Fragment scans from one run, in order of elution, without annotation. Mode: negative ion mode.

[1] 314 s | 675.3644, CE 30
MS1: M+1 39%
612.3804 100
675.3626 35

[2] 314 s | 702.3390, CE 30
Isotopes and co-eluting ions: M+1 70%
229.0775 8
684.3085 51
684.3477 44
702.3373 100

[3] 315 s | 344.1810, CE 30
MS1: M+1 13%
130.0894 61
221.1633 32
229.1593 32
247.1379 22
265.1562 23
309.1394 100

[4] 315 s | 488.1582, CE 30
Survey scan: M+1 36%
134.0450 100

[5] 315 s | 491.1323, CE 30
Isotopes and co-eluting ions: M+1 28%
61.9885 100

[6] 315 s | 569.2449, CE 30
281.1354 6
304.1278 1
415.1581 1
447.2265 3
569.2520 100

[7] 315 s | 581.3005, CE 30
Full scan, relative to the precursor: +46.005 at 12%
581.3079 100
581.3378 7

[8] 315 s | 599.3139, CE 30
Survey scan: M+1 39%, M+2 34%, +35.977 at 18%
599.3032 100
599.3195 35
599.3477 6
599.3885 15

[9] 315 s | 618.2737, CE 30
265.1539 27
574.2441 100

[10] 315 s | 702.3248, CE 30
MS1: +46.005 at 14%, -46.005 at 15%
702.3201 100
702.3428 24

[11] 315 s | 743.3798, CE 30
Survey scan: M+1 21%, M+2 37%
743.3649 75
743.3932 50
743.4220 100

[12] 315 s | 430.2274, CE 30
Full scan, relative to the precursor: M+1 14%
61.9888 20
88.0430 15
110.0239 4
130.0871 8
134.0493 10
223.1043 42
386.1992 100
395.1958 38
412.2307 18
430.2277 47

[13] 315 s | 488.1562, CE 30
134.0461 100
428.1378 20
440.2071 7

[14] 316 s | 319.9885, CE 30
61.9859 8
61.9920 4
99.0078 13
140.0340 100
152.0347 12
157.0578 8
159.0160 9
200.0578 48

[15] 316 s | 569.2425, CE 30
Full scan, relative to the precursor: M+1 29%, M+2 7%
263.1190 1
281.1377 2
432.1884 1
569.2454 100

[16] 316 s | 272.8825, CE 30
116.9302 100
202.0362 4

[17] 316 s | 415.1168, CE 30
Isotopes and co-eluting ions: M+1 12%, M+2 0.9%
61.9884 100

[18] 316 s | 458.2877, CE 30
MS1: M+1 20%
384.2896 27
428.2799 100
458.2907 74

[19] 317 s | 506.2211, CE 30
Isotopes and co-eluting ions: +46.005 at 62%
243.1436 40
244.0666 30
354.2343 48
398.1911 38
462.2119 14
506.2197 100

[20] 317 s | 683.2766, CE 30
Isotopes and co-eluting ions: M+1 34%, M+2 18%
595.2603 100
611.2506 17
623.2647 16
639.2703 12
665.2599 49
683.2820 96

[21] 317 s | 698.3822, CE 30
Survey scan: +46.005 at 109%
698.3352 26
698.3850 100

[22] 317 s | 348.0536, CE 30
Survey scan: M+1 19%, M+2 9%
42.9993 11
120.9748 11
122.0317 11
138.9855 48
167.0617 4
176.0442 9
190.0542 28
193.0519 9
208.0585 100
226.0743 41
237.0414 42
251.0336 21
271.0128 11
315.0283 18

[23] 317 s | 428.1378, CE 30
134.0469 100
144.1131 12
145.0961 6

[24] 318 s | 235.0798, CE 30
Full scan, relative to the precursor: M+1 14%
146.9248 100

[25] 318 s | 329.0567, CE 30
61.9876 30
142.0861 28
150.0561 57
158.0770 29
167.0571 100
244.0786 24
244.0940 48

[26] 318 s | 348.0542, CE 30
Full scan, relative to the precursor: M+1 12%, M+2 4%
43.0008 6
138.9890 55
175.0273 48
190.0437 20
193.0349 100
193.0515 68
208.0671 43
226.0644 57
234.0593 26
237.0519 20
252.0577 20
271.0127 70
315.0207 8

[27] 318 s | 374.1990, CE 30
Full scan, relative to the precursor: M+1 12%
59.0124 31
61.9901 25
74.0273 32
104.0395 5
144.1104 52
154.0611 27
156.1053 20
186.1404 29
227.1429 65
258.1871 48
269.1647 13
270.1805 9
312.1889 19
344.1809 100

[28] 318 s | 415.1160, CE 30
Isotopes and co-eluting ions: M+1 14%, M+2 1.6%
61.9890 100
149.0176 3
267.0967 4
380.1810 4

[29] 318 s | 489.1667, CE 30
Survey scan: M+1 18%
150.0559 16
182.0795 4
200.0930 5
244.0816 100

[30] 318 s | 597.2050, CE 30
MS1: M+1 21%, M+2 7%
150.0557 4
244.0802 100

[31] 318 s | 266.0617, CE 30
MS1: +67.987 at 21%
166.0505 100

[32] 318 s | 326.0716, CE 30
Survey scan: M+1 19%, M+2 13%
59.0146 22
248.0394 100

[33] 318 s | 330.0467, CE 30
61.9876 100

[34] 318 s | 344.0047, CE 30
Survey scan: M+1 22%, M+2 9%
59.0140 4
99.9303 20
100.9321 100
116.9317 16
218.9659 22
230.9596 34
236.9817 15
248.9697 82
282.0098 33
307.9930 17

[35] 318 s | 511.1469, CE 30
150.0506 8
167.0661 37
200.0911 23
244.0837 100
266.1526 29
511.1515 36

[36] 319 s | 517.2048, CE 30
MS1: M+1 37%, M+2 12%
59.0151 5
245.0981 3
429.2022 4
470.1559 13
473.2310 36
487.1917 100
517.2106 19

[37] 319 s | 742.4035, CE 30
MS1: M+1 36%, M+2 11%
698.3342 2
698.3854 12
739.9944 1
742.4133 100

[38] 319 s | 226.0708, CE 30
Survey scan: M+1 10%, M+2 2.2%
150.0556 100

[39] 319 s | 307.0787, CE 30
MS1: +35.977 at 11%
61.9883 100
98.0590 4
110.0572 6
123.0513 6
142.0816 8
144.0671 5
150.0558 80
154.0284 6
154.0510 3
167.0589 49
182.0840 14
185.0692 40
200.0978 5
226.0771 9
244.0806 16

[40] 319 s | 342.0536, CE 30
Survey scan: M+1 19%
269.0121 100

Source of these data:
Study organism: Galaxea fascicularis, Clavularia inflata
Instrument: ABI Sciex 6600 TripleTOF
Sample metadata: treatment: heat stress (33 °C); material: whole coral holobiont; method: HILIC, negative mode; time: 72 h; chromatography: HILIC; ACQUITY UPLC BEH Amide (100 x 2.1mm,1.7um)
Title: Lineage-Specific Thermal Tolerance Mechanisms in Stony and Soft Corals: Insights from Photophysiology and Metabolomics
